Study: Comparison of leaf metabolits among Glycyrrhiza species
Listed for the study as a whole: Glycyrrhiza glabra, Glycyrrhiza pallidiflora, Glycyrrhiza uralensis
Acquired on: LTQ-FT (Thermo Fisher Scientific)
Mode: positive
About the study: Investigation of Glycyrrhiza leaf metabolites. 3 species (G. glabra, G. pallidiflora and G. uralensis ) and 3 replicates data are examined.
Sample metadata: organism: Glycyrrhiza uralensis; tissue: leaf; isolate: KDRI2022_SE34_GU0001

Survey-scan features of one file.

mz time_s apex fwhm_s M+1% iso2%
331.102 1304 2.0e4 11 - -
456.187 1304 1.6e4 10 - -
379.039 1305 2.3e4 17 - -
377.042 1307 3.3e4 14 - -
602.135 1307 1.7e4 20 - -
289.574 1307 1.6e4 10 - -
289.569 1308 1.7e4 9 - -
600.139 1310 2.4e4 12 - -
621.143 1310 2.1e4 23 - -
729.295 1310 1.5e4 9 - -
409.074 1311 1.8e4 11 - -
599.161 1313 3.5e4 21 - -
320.065 1313 1.7e4 9 - -
896.263 1314 7.0e4 16 44 13
618.203 1314 5.6e4 13 36 -
323.067 1314 5.1e4 17 16 -
709.159 1314 3.5e4 14 23 -
323.071 1314 3.3e4 14 - -
623.133 1314 2.9e4 13 22 -
318.111 1314 2.4e4 16 15 -
639.124 1314 2.3e4 16 - -
459.095 1314 2.1e4 13 72 -
318.116 1314 1.8e4 17 21 -
901.198 1314 1.7e4 10 28 -
901.218 1315 7.6e4 16 40 11
909.366 1315 1.8e4 19 62 -
679.149 1317 3.0e4 18 - -
674.194 1317 2.5e4 18 29 -
1174.320 1317 2.5e4 14 63 35
370.592 1317 2.2e4 17 - -
289.575 1317 2.2e4 14 30 -
1157.294 1317 1.9e4 10 54 -
609.137 1317 1.8e4 9 71 -
323.077 1317 1.7e4 17 - -
859.199 1317 1.6e4 10 34 -
579.128 1318 9.5e4 20 27 6
859.216 1318 6.6e4 10 51 19
601.132 1318 4.9e4 20 - -
289.569 1318 2.1e4 12 - -
695.114 1318 1.6e4 19 - -
377.042 1320 3.0e4 12 - -
374.108 1320 2.6e4 8 - -
957.208 1320 2.3e4 14 44 -
1171.273 1320 2.2e4 14 79 -
289.578 1320 1.9e4 13 - -
952.252 1320 1.8e4 15 42 -
404.119 1320 1.8e4 11 - -
881.198 1320 1.7e4 9 50 -
380.032 1321 5.1e4 38 - -
379.039 1321 2.2e4 13 - -
409.074 1321 2.0e4 14 - -
279.170 1327 2.4e4 10 - -
271.188 1327 2.0e4 13 - -
367.091 1327 1.5e4 10 - -
991.234 1329 6.0e4 16 52 19
613.152 1329 5.9e4 14 28 -
595.166 1329 5.6e4 14 32 -
986.279 1329 4.3e4 16 47 12
357.082 1329 4.0e4 10 - -
376.055 1329 3.4e4 8 - -
387.127 1329 2.9e4 14 - -
504.103 1329 2.6e4 16 49 -
635.132 1329 2.4e4 14 29 -
727.174 1329 2.4e4 10 - -
382.171 1329 1.9e4 10 - -
579.171 1329 1.6e4 10 - -
271.189 1331 2.1e4 19 - -
635.149 1331 1.8e4 16 - -
374.108 1333 7.3e4 14 - -
436.055 1333 2.3e4 17 - -
751.105 1335 3.0e4 22 34 -
730.184 1339 8.6e4 18 28 7
729.116 1339 5.5e4 12 36 6
554.093 1339 5.1e4 14 49 -
357.082 1339 4.7e4 12 13 -
376.055 1339 3.9e4 16 45 -
378.026 1339 3.8e4 614 - -
1107.209 1339 3.2e4 12 49 -
729.138 1339 3.1e4 12 - -
965.357 1339 3.0e4 30 - -
757.121 1339 2.4e4 20 30 -
401.046 1339 1.8e4 28 - -
239.045 1339 1.7e4 9 - -
1091.214 1339 1.6e4 14 47 -
751.134 1340 6.2e4 12 34 -
735.103 1340 3.1e4 20 26 -
730.143 1340 2.7e4 12 16 -
379.054 1340 2.6e4 30 19 -
735.126 1340 2.3e4 20 23 -
751.093 1340 2.3e4 14 25 -
374.099 1340 2.1e4 28 17 -
751.121 1340 1.6e4 12 - -
309.998 1342 4.3e4 34 - -
562.090 1342 1.8e4 14 77 -
730.171 1342 1.6e4 14 32 -
883.210 1343 7.7e4 15 45 14
891.205 1343 5.6e4 10 42 -
380.032 1343 5.3e4 23 4 14
913.187 1343 2.0e4 8 - -
379.060 1343 1.6e4 33 - -
